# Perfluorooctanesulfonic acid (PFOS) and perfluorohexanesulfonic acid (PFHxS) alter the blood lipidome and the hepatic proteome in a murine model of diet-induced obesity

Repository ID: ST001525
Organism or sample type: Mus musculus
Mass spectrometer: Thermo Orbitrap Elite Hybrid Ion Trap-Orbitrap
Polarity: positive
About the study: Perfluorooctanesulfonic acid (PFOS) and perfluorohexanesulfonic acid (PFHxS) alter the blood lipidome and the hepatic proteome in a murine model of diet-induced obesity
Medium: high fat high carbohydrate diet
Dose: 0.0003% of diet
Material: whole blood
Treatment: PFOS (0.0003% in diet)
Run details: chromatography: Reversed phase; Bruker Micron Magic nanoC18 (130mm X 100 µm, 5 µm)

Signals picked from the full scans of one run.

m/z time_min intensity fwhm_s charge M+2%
832.821 9.44 1.2e3 149 - -
708.820 9.44 1.1e3 18 - -
754.805 9.44 1.0e3 76 - -
537.858 9.44 1.0e3 64 - -
703.808 9.44 1.0e3 53 - -
1032.772 9.44 9.6e2 69 - -
618.830 9.44 8.6e2 23 - -
974.813 9.46 1.1e3 59 - -
793.797 9.46 1.0e3 51 - -
736.843 9.46 1.0e3 69 - -
441.297 9.46 9.8e2 20 - -
930.777 9.51 9.1e2 25 - -
709.825 9.54 1.5e3 71 - -
839.783 9.56 1.1e3 34 - -
845.799 9.59 1.3e3 88 - -
1110.788 9.63 9.6e2 61 - -
658.827 9.63 9.4e2 29 - -
872.818 9.66 9.6e2 41 - -
1117.750 9.66 8.9e2 64 - -
1059.791 9.68 9.3e2 61 - -
624.847 9.68 8.4e2 72 - -
1195.766 9.68 8.2e2 20 - -
896.797 9.72 1.1e3 72 - -
890.780 9.72 8.3e2 65 - -
787.841 9.76 1.7e3 61 - -
923.815 9.76 1.4e3 41 - -
781.824 9.76 1.3e3 59 - -
981.774 9.76 1.2e3 77 - -
917.799 9.76 1.1e3 71 - -
657.823 9.76 9.3e2 18 - -
1008.794 9.76 8.4e2 33 - -
573.850 9.79 1.1e3 47 - -
975.757 9.79 8.9e2 86 - -
394.082 9.88 1.4e3 172 - -
696.846 9.90 1.7e3 139 - -
430.888 9.93 9.1e3 33 1 99
428.891 9.93 4.1e3 35 1 -
434.882 9.93 3.7e3 21 - -
452.870 9.93 3.1e3 19 1 88
566.888 9.93 1.9e3 36 - -
450.873 9.93 1.3e3 37 - -
515.891 9.93 1.3e3 48 - -
456.864 9.93 1.2e3 37 - -
702.863 9.95 1.5e3 127 - -
645.849 9.95 1.2e3 56 - -
430.914 9.98 2.5e3 106 - -
560.871 10.04 1.8e3 121 - -
835.220 10.04 1.5e3 23 1 -
1074.286 10.04 1.3e3 15 1 -
1077.262 10.04 1.2e3 21 - -
475.003 10.04 8.4e2 59 - -
1261.327 10.04 8.1e2 45 - -
850.251 10.08 1.9e4 31 1 55
815.214 10.08 7.1e3 33 1 55
1072.307 10.08 6.2e3 31 1 83
852.230 10.08 4.3e3 17 1 -
855.207 10.08 3.6e3 31 1 57
924.270 10.08 1.6e3 31 1 72
963.251 10.08 1.5e3 29 1 83
855.228 10.08 1.4e3 11 - -
1078.262 10.08 1.4e3 10 1 -
1220.345 10.08 1.3e3 31 1 -
801.162 10.08 1.3e3 15 1 74
1146.326 10.08 1.2e3 43 1 88
521.118 10.08 1.2e3 28 - -
890.233 10.08 1.1e3 27 1 -
866.246 10.08 9.2e2 14 1 -
1259.327 10.08 9.2e2 39 - -
1038.271 10.11 3.7e3 31 1 60
1000.287 10.11 1.8e3 20 1 -
653.124 10.11 1.7e3 24 - -
1076.284 10.11 1.5e3 14 - -
857.185 10.11 1.4e3 15 1 61
1111.289 10.11 1.2e3 27 1 85
854.209 10.11 1.2e3 17 - -
1294.364 10.11 9.9e2 11 - -
595.137 10.11 9.2e2 21 - -
1023.218 10.11 8.7e2 18 1 81
448.099 10.11 8.5e2 30 - -
1185.308 10.21 9.5e2 29 1 -
1222.346 10.21 8.8e2 39 - -
743.193 10.23 1.4e3 34 - -
1295.365 10.23 1.0e3 56 1 -
1260.328 10.23 9.3e2 22 - -
491.229 10.26 9.9e2 7 - -
1075.308 10.28 3.0e3 34 - -
436.089 10.31 9.9e2 15 - -
430.888 10.40 1.1e4 6 - -
432.885 10.40 9.4e3 6 - -
452.870 10.40 4.9e3 6 - -
428.891 10.40 4.7e3 6 - -
454.867 10.40 3.9e3 10 - -
434.882 10.40 3.6e3 6 - -
450.873 10.40 2.7e3 7 - -
547.118 10.40 8.3e2 29 2 -
430.888 10.60 8.6e3 12 - -
432.885 10.60 7.4e3 13 - -
428.891 10.60 4.8e3 9 - -
434.882 10.60 3.7e3 13 - -
452.870 10.60 2.6e3 13 - -
